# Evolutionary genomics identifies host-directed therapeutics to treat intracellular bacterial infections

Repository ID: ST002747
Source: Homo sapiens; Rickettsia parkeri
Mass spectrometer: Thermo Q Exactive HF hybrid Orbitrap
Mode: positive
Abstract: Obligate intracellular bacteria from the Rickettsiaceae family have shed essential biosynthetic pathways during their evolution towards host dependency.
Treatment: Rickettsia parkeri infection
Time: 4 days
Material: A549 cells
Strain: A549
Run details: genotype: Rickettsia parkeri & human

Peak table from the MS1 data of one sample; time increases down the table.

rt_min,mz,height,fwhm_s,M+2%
1.39,704.5224,2.4e6,2,-
1.39,285.8932,2.3e6,4,-
1.39,746.6046,2.2e6,2,-
1.39,327.9179,2.1e6,4,-
1.39,505.7485,2.0e6,4,-
1.39,230.2477,1.8e6,2,-
1.39,246.8621,1.5e6,4,-
1.39,77.9988,1.4e6,2,-
1.39,99.5123,1.4e6,2,-
1.39,318.7919,1.2e6,4,-
1.39,464.7223,1.1e6,4,-
1.39,336.8022,9.7e5,4,-
1.39,692.5580,9.0e5,2,-
1.39,149.0787,8.9e5,1,-
1.39,184.5397,8.1e5,4,-
1.39,291.8844,7.6e5,6,-
1.39,68.9937,7.5e5,5,-
1.39,678.5060,7.3e5,2,-
1.39,107.5172,6.6e5,1,-
1.39,746.5680,6.2e5,1,-
1.39,108.0807,5.9e5,2,-
1.39,377.8288,5.6e5,4,-
1.39,88.5091,5.6e5,3,-
1.39,403.8285,5.5e5,4,-
1.39,202.1073,4.1e5,2,-
1.39,832.4775,3.7e5,2,-
1.39,120.0254,3.6e5,1,-
1.39,81.3933,3.4e5,1,-
1.39,82.2274,3.4e5,7,-
1.39,582.6568,3.3e5,4,-
1.39,309.8950,3.0e5,9,-
1.39,112.5196,2.3e5,3,-
1.40,89.0709,2.2e6,2,-
1.40,405.8238,2.0e6,4,97
1.40,286.8914,1.3e6,4,-
1.40,400.8448,1.1e6,5,-
1.40,364.7974,1.0e6,4,-
1.40,357.8229,9.5e5,4,-
1.40,131.9742,8.9e5,4,-
1.40,152.9948,8.3e5,4,-
1.40,303.9038,7.3e5,5,-
1.40,409.8201,7.1e5,5,-
1.40,538.7224,5.1e5,3,-
1.40,98.9615,4.1e5,8,-
1.40,400.8215,3.8e5,2,-
1.40,96.9613,3.5e5,11,-
1.40,226.2164,2.9e5,11,-
1.40,71.9710,2.3e5,7,-
1.40,196.1544,2.0e6,2,-
1.40,130.0862,1.5e6,3,-
1.40,182.9757,1.2e6,11,-
1.40,173.0783,1.2e6,2,-
1.40,180.0218,9.2e5,10,-
1.40,107.0702,8.4e5,4,-
1.40,170.9849,8.1e5,7,-
1.40,300.9203,6.2e5,5,-
1.40,354.9316,5.4e5,10,-
1.40,334.9093,4.1e5,2,-
1.40,109.5239,4.0e5,6,-
1.41,83.0604,2.7e6,9,-
1.41,183.9849,1.1e6,14,-
1.41,290.2687,8.5e5,5,-
1.41,206.1386,5.8e5,3,-
1.41,395.7951,5.4e5,13,-
1.41,361.8188,4.1e5,5,-
1.41,304.1500,3.9e5,2,-
1.41,202.1226,2.6e5,6,-
1.41,138.0913,9.9e5,4,-
1.41,133.0970,7.2e5,2,-
1.41,116.1433,5.8e5,8,-
1.41,219.1742,4.7e5,7,-
1.41,277.8599,4.6e5,9,-
1.41,398.3263,3.9e5,4,-
1.41,304.9020,3.8e5,5,-
1.41,299.9124,3.5e5,10,-
1.41,462.7267,3.1e5,4,-
1.41,272.9022,2.8e5,5,-
1.42,80.0494,2.7e6,3,-
1.42,264.0064,2.5e6,2,-
1.42,219.9723,1.8e6,2,-
1.42,119.0604,1.2e6,2,-
1.42,88.1121,1.2e6,10,-
1.42,389.2025,1.0e6,3,-
1.42,266.0066,9.7e5,2,-
1.42,96.0444,9.1e5,2,-
1.42,366.7977,8.5e5,4,-
1.42,199.1884,8.1e5,339,-
1.42,164.0818,6.9e5,2,-
1.42,409.9366,6.7e5,2,-
1.42,78.0340,5.5e5,2,-
1.42,264.8726,4.6e5,4,-
1.42,354.7683,3.3e5,4,-
1.42,355.8756,3.0e5,7,-
1.43,96.9718,7.5e5,5,-
1.43,178.9459,7.0e5,2,-
1.43,214.1007,5.8e5,4,-
1.43,204.0979,3.2e5,5,-
1.43,333.9130,3.2e5,4,-
1.43,200.9722,3.1e5,8,-
1.43,397.7938,2.9e5,5,-
1.44,118.0862,9.2e5,6,-
1.44,142.9590,6.5e5,16,-
1.44,372.3103,5.2e5,3,-
1.44,216.0949,3.9e5,24,-
1.45,227.1752,8.6e5,4,-
1.45,191.1542,4.6e5,8,-
1.46,141.0656,3.4e5,5,-
1.46,251.1852,2.6e5,4,-
1.46,331.0021,2.5e5,2,-
1.46,199.1805,2.4e5,3,-
1.46,274.2738,1.2e6,5,-
1.46,106.0321,1.2e6,3,-
1.46,157.1699,5.0e5,6,-
1.47,84.0808,2.6e6,3,-
1.48,149.0233,4.0e5,13,-
1.48,116.1070,2.8e5,17,-
1.48,235.1801,2.6e5,2,-
1.48,359.9461,2.5e5,4,-
1.48,93.0738,6.2e5,42,-
1.48,170.9610,4.2e5,17,-
1.48,322.8830,3.7e5,7,-
1.48,73.0885,2.6e5,2,-
1.49,182.9760,7.2e5,7,-
1.49,316.8910,3.7e5,17,-
1.49,141.1136,3.3e5,8,-
1.49,92.0369,2.7e5,11,-
1.50,208.1540,2.9e5,5,-
1.50,123.9642,2.9e5,13,-
1.51,178.9905,2.9e5,6,-
1.52,129.7428,1.4e6,3,-
1.52,130.5772,1.4e6,2,-
1.52,174.9568,4.3e5,15,-
1.52,136.0215,3.3e5,10,-
1.52,295.8705,3.0e5,5,-
1.52,129.7420,8.7e5,4,-
1.54,130.1438,1.1e6,4,-
1.54,130.1465,1.0e6,6,-
1.54,170.9850,4.0e5,4,-
1.54,125.9725,3.4e5,8,-
1.54,125.1072,2.6e5,3,-
1.54,94.0651,2.6e5,2,-
1.55,96.0444,3.2e5,3,-
1.56,104.0706,3.7e5,4,-
1.56,224.9881,3.4e5,14,-
1.56,133.9272,2.8e5,8,-
1.56,158.1538,2.3e5,3,-
1.57,110.5216,8.5e5,2,-
1.57,308.8578,5.4e5,9,-
1.57,77.0386,3.2e5,2,-
1.57,204.0979,3.1e5,4,-
1.57,397.7931,2.4e5,3,-
1.58,174.9532,2.5e6,16,-
1.58,145.9855,1.5e6,48,-
1.58,320.8842,9.5e5,13,-
1.58,183.9848,7.9e5,3,-
1.58,105.9539,6.8e5,12,-
1.58,215.9796,6.1e5,13,-
1.58,176.9528,4.0e5,9,-
1.58,310.8550,3.6e5,9,-
1.58,86.0600,2.6e5,4,-
1.58,171.9929,2.4e5,4,-
1.59,319.8878,2.6e5,4,-
1.59,131.9297,8.5e5,23,-
1.59,99.0137,5.8e5,7,-
1.60,110.5217,9.3e5,10,-
1.60,130.0510,4.0e5,4,-
1.60,161.9697,2.5e5,6,-
1.64,73.0888,3.2e5,3,-
1.65,213.9827,1.7e6,6,-
1.65,296.1350,1.0e6,5,-
1.65,235.0909,4.9e5,8,-
1.65,182.0220,3.6e5,3,-
1.65,333.0197,3.5e5,5,-
1.65,180.0217,3.4e5,4,-
1.65,72.0809,8.1e5,8,-
1.65,328.0412,5.1e5,6,-
1.65,125.1072,3.2e5,3,-
1.65,145.9792,3.0e5,6,-
1.65,228.1957,2.7e5,5,-
1.66,70.0652,3.4e5,13,-
1.67,295.2873,4.9e5,10,-
1.67,77.0389,3.1e5,9,-
1.67,205.0168,2.3e5,3,-
1.67,64.0159,4.5e5,9,-
1.68,61.0398,1.4e6,15,-
1.68,198.1769,3.4e5,18,-
1.69,212.1491,1.7e6,8,-
1.69,87.0553,6.0e5,4,-
1.69,210.0583,3.0e5,3,-
1.69,103.1311,4.5e5,4,-
1.69,75.0553,3.8e5,4,-
1.69,325.3213,3.8e5,7,-
1.69,240.1805,3.2e5,5,-
1.70,72.0444,4.5e5,7,-
1.71,140.0537,4.3e5,15,-
1.72,116.0819,4.5e5,13,-
1.73,343.2409,4.4e5,7,-
1.73,73.0889,6.9e5,6,-
1.73,118.4299,3.0e5,2,-
1.74,299.9124,2.6e6,19,-
